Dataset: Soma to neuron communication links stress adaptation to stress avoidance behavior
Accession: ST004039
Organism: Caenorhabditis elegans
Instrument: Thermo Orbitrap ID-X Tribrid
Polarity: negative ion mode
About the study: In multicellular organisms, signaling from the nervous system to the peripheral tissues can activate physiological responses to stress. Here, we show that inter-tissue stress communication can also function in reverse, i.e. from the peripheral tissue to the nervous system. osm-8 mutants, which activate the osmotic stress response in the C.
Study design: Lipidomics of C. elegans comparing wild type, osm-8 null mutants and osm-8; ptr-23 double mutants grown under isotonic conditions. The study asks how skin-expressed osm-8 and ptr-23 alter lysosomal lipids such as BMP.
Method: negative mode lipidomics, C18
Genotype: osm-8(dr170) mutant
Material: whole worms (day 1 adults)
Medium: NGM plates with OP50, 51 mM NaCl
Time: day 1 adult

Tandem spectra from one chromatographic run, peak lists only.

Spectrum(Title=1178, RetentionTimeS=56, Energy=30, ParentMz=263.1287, masses=[92.9555,117.8648,164.9828,193.1237,263.1309], heights=[55,60,60,72,100])

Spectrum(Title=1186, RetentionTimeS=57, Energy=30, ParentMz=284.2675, masses=[59.0138,62.0334,63.0490,284.2677], heights=[100,9,8,90])

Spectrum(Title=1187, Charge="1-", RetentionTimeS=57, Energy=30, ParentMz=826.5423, masses=[100.0049,116.7448,266.1004,418.5156], heights=[98,97,100,92])

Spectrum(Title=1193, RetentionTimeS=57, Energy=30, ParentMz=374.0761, masses=[59.0139,61.9883,96.0157,102.0131,225.0089,226.0083,358.0143], heights=[21,90,7,6,9,15,100])

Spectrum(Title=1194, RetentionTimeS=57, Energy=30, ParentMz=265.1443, masses=[91.0734,96.9602,265.1478], heights=[2,11,100])

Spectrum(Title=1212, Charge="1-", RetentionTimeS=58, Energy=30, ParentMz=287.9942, masses=[53.9414,59.0138,203.9740,227.9736], heights=[6,100,7,11])

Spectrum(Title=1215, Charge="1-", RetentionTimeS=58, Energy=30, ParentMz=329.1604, masses=[59.0138,87.0090,111.9940,126.0059,329.1639], heights=[100,33,14,17,51])

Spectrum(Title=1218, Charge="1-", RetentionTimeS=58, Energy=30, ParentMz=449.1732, masses=[59.0140,64.7847,66.3090,100.7865,129.2457,294.9745], heights=[100,60,50,53,51,62])

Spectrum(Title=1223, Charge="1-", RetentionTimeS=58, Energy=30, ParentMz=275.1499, masses=[59.0138,215.0940,218.9608,275.1522], heights=[100,18,19,68])

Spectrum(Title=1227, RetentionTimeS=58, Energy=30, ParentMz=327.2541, masses=[58.0560,59.0140,204.8409,314.8654,327.2565], heights=[21,92,20,21,100])

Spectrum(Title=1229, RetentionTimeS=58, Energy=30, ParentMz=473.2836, masses=[59.0139,473.2822], heights=[100,4])

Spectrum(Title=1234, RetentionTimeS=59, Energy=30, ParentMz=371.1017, masses=[59.0138,74.9902,274.8087,293.0702,336.9518,353.0359,355.6620], heights=[38,6,6,100,6,32,6])

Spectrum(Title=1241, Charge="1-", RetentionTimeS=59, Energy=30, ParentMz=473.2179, masses=[59.0139], heights=[100])

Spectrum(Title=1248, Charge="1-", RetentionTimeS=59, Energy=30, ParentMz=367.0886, masses=[59.0139,83.0992,98.9948,121.0302,351.0569,367.0892], heights=[15,7,7,6,9,100])

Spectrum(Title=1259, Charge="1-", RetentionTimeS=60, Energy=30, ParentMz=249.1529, masses=[55.1156,58.4983,65.0644,83.8412,97.2442,121.0205,121.2208,127.7595,178.6583,198.3144], heights=[77,88,91,82,100,81,80,90,83,79])

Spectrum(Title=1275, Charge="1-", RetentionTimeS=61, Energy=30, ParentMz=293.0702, masses=[71.0137,132.9961,192.1154,193.1597,220.1469,221.1547,236.1054,249.1856,293.0703], heights=[7,4,4,29,27,87,100,14,66])

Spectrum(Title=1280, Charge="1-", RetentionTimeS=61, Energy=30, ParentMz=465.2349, masses=[59.0139,61.9886,87.0090,114.0708,172.7876,302.1139,318.6677,465.2362], heights=[8,13,9,6,7,7,7,100])

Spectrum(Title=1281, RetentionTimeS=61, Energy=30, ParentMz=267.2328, masses=[53.9916,267.2330], heights=[5,100])

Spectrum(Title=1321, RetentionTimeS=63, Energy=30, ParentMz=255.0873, masses=[173.0455], heights=[100])

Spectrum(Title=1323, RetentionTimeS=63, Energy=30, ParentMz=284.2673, masses=[53.0635,59.0138,71.9408,111.1211,284.2679], heights=[8,29,12,8,100])

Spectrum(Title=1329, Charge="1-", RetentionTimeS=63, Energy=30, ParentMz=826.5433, masses=[115.1779,204.0173], heights=[100,97])

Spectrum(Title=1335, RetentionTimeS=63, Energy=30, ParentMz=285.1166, masses=[59.0138,87.0090,90.8629,128.1326,267.1956,285.1192], heights=[100,40,28,27,39,33])

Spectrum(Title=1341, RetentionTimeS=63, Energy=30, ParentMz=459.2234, masses=[57.0348,59.0140,61.9884,344.3917,459.2269], heights=[57,100,49,41,60])

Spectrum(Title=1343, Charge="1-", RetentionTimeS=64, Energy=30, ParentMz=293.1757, masses=[59.0138,71.0136,192.1155,193.1597,220.1470,221.1547,233.1034,236.1055,249.1857,293.1772], heights=[9,6,4,31,25,90,8,100,17,42])

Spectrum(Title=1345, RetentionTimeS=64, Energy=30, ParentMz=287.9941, masses=[59.0138,60.0000,129.0922,227.9745], heights=[100,8,17,12])

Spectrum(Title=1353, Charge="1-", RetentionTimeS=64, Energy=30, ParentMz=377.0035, masses=[59.0138,61.9884,284.9764,318.0712,358.9953,372.4527], heights=[55,29,59,24,100,21])

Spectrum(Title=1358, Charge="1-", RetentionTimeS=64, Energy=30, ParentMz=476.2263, masses=[59.0138,59.0713,60.0173,61.0180,61.9083,61.9883,82.0053,217.0028], heights=[100,7,17,23,6,78,9,14])

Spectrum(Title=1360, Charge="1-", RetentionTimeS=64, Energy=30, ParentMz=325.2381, masses=[59.0139,105.9575,177.0962,241.1813,325.2356], heights=[48,11,18,20,100])

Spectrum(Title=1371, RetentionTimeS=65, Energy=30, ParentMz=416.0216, masses=[59.0138,61.9883,73.9983,139.9819,143.0720,155.0736], heights=[100,10,7,7,8,7])

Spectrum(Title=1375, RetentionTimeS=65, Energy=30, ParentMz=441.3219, masses=[59.0139,61.9883,71.8787,88.0115,146.0646,296.3479,300.7124,441.3187], heights=[100,53,24,30,25,26,25,35])

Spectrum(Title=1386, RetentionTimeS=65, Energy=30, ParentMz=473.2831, masses=[59.0139], heights=[100])

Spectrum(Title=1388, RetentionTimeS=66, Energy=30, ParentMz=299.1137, masses=[59.0138,59.0314,73.0289,118.9506,174.9931,180.7933,217.0030,257.2902,282.9956,283.9967], heights=[27,7,8,6,10,6,100,8,100,8])

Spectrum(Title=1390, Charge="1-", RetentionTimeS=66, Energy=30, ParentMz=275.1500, masses=[59.0138,87.0090,99.0456,113.0608,143.0714,150.8634,222.9370,272.3317,275.1527], heights=[97,41,33,33,57,27,29,28,100])

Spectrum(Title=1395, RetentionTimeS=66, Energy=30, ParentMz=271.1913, masses=[59.0139,63.9641,73.0296,74.9816,87.0091,127.0406,159.0650,183.1035,213.1481,271.1925], heights=[52,21,29,23,60,21,21,38,27,100])

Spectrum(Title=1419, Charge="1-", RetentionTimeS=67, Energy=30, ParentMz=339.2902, masses=[163.0332,204.9394,251.9843,339.2931], heights=[56,9,9,100])

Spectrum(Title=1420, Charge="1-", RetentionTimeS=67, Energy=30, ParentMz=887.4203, masses=[147.0151,217.7927,248.2805,862.8444,866.2062], heights=[100,100,99,97,100])

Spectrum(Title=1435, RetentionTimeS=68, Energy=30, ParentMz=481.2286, masses=[59.0137,61.9882,77.0505,97.0662,113.0611,177.9797,204.7679], heights=[95,100,63,85,61,76,62])

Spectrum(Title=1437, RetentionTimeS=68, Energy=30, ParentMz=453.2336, masses=[59.0140,61.9884,274.0216], heights=[55,100,36])

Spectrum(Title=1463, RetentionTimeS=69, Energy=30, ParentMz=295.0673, masses=[59.0139,213.1498,222.1585,227.2715,295.0686], heights=[51,30,14,15,100])

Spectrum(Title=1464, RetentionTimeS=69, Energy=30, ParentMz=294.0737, masses=[59.0139,61.0936,124.0254,193.1606,194.1633,220.1474,221.1544,222.1584,234.1038,236.1050,237.1102,249.1867,250.1892,294.0698], heights=[29,7,9,33,16,11,54,27,10,45,38,11,10,100])
